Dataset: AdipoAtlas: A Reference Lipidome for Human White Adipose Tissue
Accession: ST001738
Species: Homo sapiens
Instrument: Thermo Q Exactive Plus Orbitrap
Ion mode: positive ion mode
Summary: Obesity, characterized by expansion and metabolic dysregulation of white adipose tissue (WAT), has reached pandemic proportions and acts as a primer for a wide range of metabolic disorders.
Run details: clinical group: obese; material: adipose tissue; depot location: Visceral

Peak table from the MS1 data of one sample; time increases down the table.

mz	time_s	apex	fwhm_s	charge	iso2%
284.295	211	2.8e5	8	1	-
299.244	212	2.5e5	6	-	-
217.050	212	1.2e6	43	1	-
214.095	212	3.6e5	19	-	-
214.253	213	8.7e5	6	1	-
201.997	213	5.6e5	67	-	-
517.412	213	3.8e5	7	1	-
206.140	213	2.2e5	3	-	-
637.469	215	4.0e5	9	2	-
645.931	215	3.4e5	30	2	-
202.014	215	2.5e5	38	-	-
327.211	217	4.9e5	8	-	-
445.390	217	3.3e5	5	1	-
659.983	217	3.0e5	15	2	-
332.282	218	2.3e5	6	-	-
337.170	218	1.9e5	6	-	-
206.104	218	1.9e5	2	-	-
176.023	218	1.7e6	50	-	-
326.709	218	1.3e6	13	1	-
161.968	218	9.8e5	52	-	-
214.085	218	3.8e5	16	-	-
214.095	218	3.0e5	8	-	-
337.700	218	2.6e5	9	-	-
297.991	219	3.5e5	23	-	-
228.232	219	1.2e6	7	1	-
605.414	220	1.7e5	31	-	-
631.414	221	1.3e6	40	2	-
645.430	221	4.8e5	27	-	-
623.453	221	2.3e5	5	2	-
421.259	221	2.0e5	20	2	-
240.066	221	1.8e5	13	-	-
388.394	222	3.5e5	5	1	-
475.326	222	3.1e5	26	1	-
298.347	223	1.1e6	6	1	-
632.417	224	3.4e5	37	-	-
605.080	224	1.9e5	23	-	-
282.014	224	1.8e5	27	-	-
308.222	224	2.0e5	7	-	-
219.174	225	2.0e6	8	1	-
300.147	225	1.2e6	7	1	35
356.389	225	9.0e5	5	1	-
667.443	225	5.4e5	39	2	-
478.322	225	4.7e5	5	-	-
282.206	225	2.6e5	32	-	-
681.458	225	2.3e5	35	2	-
198.997	225	2.2e5	9	-	-
328.321	225	2.0e5	7	-	-
449.222	226	3.6e5	16	-	-
205.086	226	1.8e5	11	-	-
360.362	227	1.3e6	5	1	-
400.249	227	4.4e5	27	-	-
394.749	227	4.2e5	11	2	-
726.544	227	2.9e5	11	-	-
199.006	227	2.2e5	11	-	-
774.543	228	2.3e6	10	1	-
214.095	228	3.5e5	18	-	-
710.417	228	2.2e5	16	-	-
453.344	228	1.4e6	18	1	-
153.114	228	1.1e6	3	-	-
165.114	228	7.4e5	3	-	-
395.757	228	4.5e5	11	1	-
214.085	228	3.8e5	15	-	-
762.544	228	2.6e5	9	1	-
151.098	229	1.1e6	4	1	-
190.109	229	4.7e5	7	-	-
204.124	229	2.6e5	3	-	-
206.140	229	2.1e5	5	-	-
219.135	229	2.0e5	5	-	-
217.120	229	1.7e5	8	-	-
221.170	229	1.3e6	8	2	-
270.316	230	5.1e5	6	1	-
620.089	230	1.8e5	16	-	-
396.258	231	2.6e5	7	2	-
242.284	231	2.4e5	5	-	-
780.591	231	2.0e6	12	1	13
183.062	231	1.8e6	6	-	-
367.208	231	9.6e5	13	1	-
734.468	231	5.3e5	7	1	-
190.144	231	4.4e5	8	-	-
788.489	231	4.1e5	8	1	-
769.517	231	2.6e5	7	2	-
806.606	231	2.5e5	12	-	-
441.332	231	2.2e5	6	-	-
427.240	232	8.6e5	12	-	-
772.525	232	7.8e5	10	1	-
790.505	232	4.7e5	7	1	-
766.575	232	3.5e5	10	1	-
764.559	232	3.2e5	9	1	-
736.528	232	2.6e5	9	-	-
756.508	232	3.4e5	7	2	-
530.288	232	3.0e5	13	-	-
391.235	232	2.6e5	13	-	-
301.293	233	2.6e5	6	-	-
230.248	233	1.1e6	6	1	-
484.282	233	2.0e5	9	-	-
502.293	233	1.8e5	14	-	-
762.473	234	5.4e5	10	1	19
304.289	234	1.9e5	4	-	-
746.510	235	1.1e6	10	1	-
153.114	235	6.8e5	3	-	-
